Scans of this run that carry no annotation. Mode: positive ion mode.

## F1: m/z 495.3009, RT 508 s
245.083;999
327.197;850
158.153;805
263.087;745
398.968;731
493.161;716
493.234;716
245.228;671
284.816;581
306.145;581
85.070;522
279.067;522
459.275;403
301.128;253
189.118;194

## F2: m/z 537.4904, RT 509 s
282.277;999
281.289;444
299.291;154
282.238;129
283.291;122
299.316;88
190.903;82
327.074;80
314.939;78
535.466;78
515.064;73
421.202;71
232.924;68
300.306;63
311.189;60
127.151;56
478.868;54
334.038;49
495.302;47
170.047;46
496.304;36
517.458;22

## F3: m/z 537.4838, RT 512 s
537.489;999
282.276;575
300.310;280
299.312;270
239.253;258
282.231;249
283.287;203
344.771;181
479.241;160
281.306;157
436.169;151
82.940;148
249.072;148
412.923;145
340.900;132
302.814;126
267.224;123
530.455;123
448.420;120
112.043;114
283.255;105
310.313;105

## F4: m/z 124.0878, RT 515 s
124.088;999
123.963;113
124.063;89
124.258;21
124.451;21

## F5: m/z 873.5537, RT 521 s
873.548;999
617.319;189
617.289;112
645.326;93
405.149;92
659.361;76
618.317;71
314.263;63
213.087;58
345.990;53
510.463;51
709.294;45
301.003;44
632.309;44
109.099;43
664.914;43
509.430;42
309.129;41
146.046;39
619.317;38
275.080;36
365.130;35

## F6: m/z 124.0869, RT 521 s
124.087;999
124.036;116
123.088;81

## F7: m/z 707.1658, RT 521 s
707.170;999
537.484;590
447.113;180
538.480;151
372.079;149
666.356;139
509.449;133
313.265;128
507.007;121
359.025;119
373.120;118
369.812;113
95.083;109
224.066;107
301.048;107
445.113;106
357.064;102
288.003;100
539.498;100
396.104;99
446.122;95
446.089;93

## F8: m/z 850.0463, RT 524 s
808.004;999
850.046;199
543.968;142
675.980;115
258.956;84
730.283;83
675.924;71
200.961;68
339.942;68
809.006;68
369.923;67
340.930;66
564.908;64
791.003;64
668.384;62
225.932;61
470.128;61
695.917;60
441.297;59
219.108;57
256.966;56
555.730;56

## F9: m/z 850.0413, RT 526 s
808.007;999
850.040;292
359.946;195
675.989;190
809.005;130
543.965;108
593.564;102
563.953;100
635.953;92
256.931;90
695.996;89
807.856;89
432.897;84
548.975;84
371.107;80
681.339;80
581.977;79
411.943;77
227.926;75
583.976;75
367.984;74
655.962;67

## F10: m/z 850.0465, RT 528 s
807.988;999
850.048;344
299.932;267
809.010;262
808.961;254
675.991;231
246.917;166
227.941;141
265.019;128
563.955;128
358.054;126
337.214;124
627.972;124
285.228;122
522.194;122
655.991;122
145.091;115
431.956;111
288.003;101
317.942;101
319.929;101
339.948;97

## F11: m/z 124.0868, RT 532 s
124.088;999
123.090;147
124.035;114
123.966;40

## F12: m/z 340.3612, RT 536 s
340.357;999
195.105;133
95.089;129
338.349;126
298.319;124
284.984;122
98.110;112
338.283;107
270.267;86
338.243;80
320.296;48
321.315;48

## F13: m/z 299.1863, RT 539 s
299.187;999
283.246;172
241.851;157
227.172;151
95.083;138
215.885;80
139.141;55

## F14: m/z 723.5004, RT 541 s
663.452;999
495.265;699
664.458;561
607.394;448
439.204;430
551.334;413
685.443;384
383.143;369
327.080;360
496.264;205
440.209;181
552.334;161
686.449;142
608.391;135
495.201;97
251.050;93
665.467;87
384.146;79
666.467;73
608.348;69
307.105;60
328.048;53

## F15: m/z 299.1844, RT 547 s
138.137;999
243.218;999
257.249;892
263.129;874
280.049;571

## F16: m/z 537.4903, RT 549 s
537.483;999
283.273;134
310.248;122
97.103;112
141.156;108
181.088;96
310.111;92
109.103;84
278.238;76
475.297;64
534.510;60
228.101;56
518.527;56
535.223;48
476.273;22

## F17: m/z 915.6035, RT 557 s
915.599;999
645.350;140
673.381;118
405.139;77
646.346;71
328.294;53
347.096;52
299.258;52
327.298;51
570.521;30
300.267;29
673.324;26
674.383;20
365.108;17
552.511;17
645.285;16
911.635;15
406.115;14
355.288;14
299.210;13
300.209;13
912.655;13

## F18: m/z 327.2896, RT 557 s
327.289;999
271.278;210
267.175;144
287.917;91

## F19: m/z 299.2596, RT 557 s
109.101;999
95.089;948
175.148;809
193.168;638

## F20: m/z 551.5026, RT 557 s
551.501;999
381.291;150
245.137;85
253.260;80
123.092;70
490.708;68
519.275;68
361.391;61
198.871;30

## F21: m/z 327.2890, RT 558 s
327.289;999
271.264;100
254.107;96
272.258;82
258.990;70
283.150;24

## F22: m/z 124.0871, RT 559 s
124.089;999
124.067;207
123.965;89
123.090;61
124.133;27

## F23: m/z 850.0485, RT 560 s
808.008;999
850.054;487
809.005;206
807.855;196
299.040;108
411.918;105
461.287;91
583.984;88
318.926;82
371.074;82
429.077;81
811.010;81
655.978;78
281.064;71
363.289;71
433.947;71
655.787;67
233.175;65
258.131;62
809.949;62
537.409;61
205.049;60

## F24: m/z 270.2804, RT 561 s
270.277;999
233.029;88

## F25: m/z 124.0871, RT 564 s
124.089;999
124.057;142
123.090;47

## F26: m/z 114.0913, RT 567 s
114.093;999
114.071;127
114.465;25

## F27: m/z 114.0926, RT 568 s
114.091;999
114.056;149
114.021;21

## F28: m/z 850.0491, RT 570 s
371.105;999
355.073;690
807.998;409
299.062;330
223.064;307
445.123;265
285.015;243
356.073;214
357.068;208
850.041;205
297.085;167
267.009;163
446.136;160
372.109;157
281.053;143
373.092;140
225.051;139
373.059;138
359.035;136
341.021;125
520.130;122
815.225;114

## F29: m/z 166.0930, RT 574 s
166.094;999
124.085;298
125.067;132

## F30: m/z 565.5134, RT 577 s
565.520;999
310.316;249
182.201;235
563.335;168
209.116;160
95.083;140
190.890;137
267.288;137
321.998;134
563.389;120
166.085;118
282.284;118
165.164;112
280.248;104
525.388;104
530.247;104
111.112;101
180.183;101
179.070;95
308.303;78
562.252;78
496.263;56

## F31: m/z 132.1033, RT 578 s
132.103;999
86.099;335
121.961;27

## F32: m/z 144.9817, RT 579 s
121.967;999
128.068;225
103.956;123
108.096;47

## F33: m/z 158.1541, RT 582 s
116.973;999
156.006;250

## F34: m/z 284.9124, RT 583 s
279.908;999
261.905;545
256.874;246
215.888;240
264.975;211
203.103;208
233.899;205
205.869;202
231.876;173
100.953;164
281.897;161
283.077;154
239.893;151
210.889;148
263.885;142
253.905;139
243.891;129
283.141;123
280.906;117
238.873;95
123.084;88
257.861;88

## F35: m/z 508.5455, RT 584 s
508.547;999
256.271;68
282.284;64
284.288;63
302.028;51
505.258;40
285.296;39
355.268;39
339.136;38
448.397;37
254.251;37
273.097;37
364.223;35
283.301;33
459.927;33
204.997;30
506.567;30
463.065;28
372.136;26
506.538;24
256.241;21
306.323;19

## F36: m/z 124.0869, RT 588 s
124.087;999
115.967;31

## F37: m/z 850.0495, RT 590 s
807.995;999
850.039;505
809.976;175
339.932;140
307.062;134
371.082;122
306.990;120
184.965;106
373.096;106
240.006;102
258.961;98
808.854;96
807.923;94
846.657;92
675.933;90
809.000;86
809.046;86
369.005;84
297.915;82
357.951;82
563.968;82
579.522;80

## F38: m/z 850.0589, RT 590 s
808.003;999
451.954;384
294.156;239
808.994;239
676.015;205
245.933;200
543.951;195
525.306;179
461.981;158
237.977;139
297.081;139
254.971;131
225.934;129
154.997;126
319.905;126
607.983;121
675.933;121
341.904;116
354.268;113
807.910;113
469.973;110
765.943;105

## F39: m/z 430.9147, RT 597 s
226.956;999
227.957;260
429.237;168
362.923;148
159.968;140
237.044;133
429.323;121
294.921;107
226.900;100
306.241;84
158.960;78
362.802;72
216.931;70
301.126;68
268.064;59
286.141;55
317.843;49

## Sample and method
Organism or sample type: Staphylococcus epidermidis
Mass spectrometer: maXis
Study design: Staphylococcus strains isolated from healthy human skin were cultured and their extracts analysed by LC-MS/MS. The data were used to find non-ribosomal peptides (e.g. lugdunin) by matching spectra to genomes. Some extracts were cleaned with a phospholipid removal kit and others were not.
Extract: methanol
Medium: Tryptic Soy Broth
Material: bacterial culture supernatant extract
Setting: healthy human skin isolate
Study: Staphylococcus healthy skin isolates
Repository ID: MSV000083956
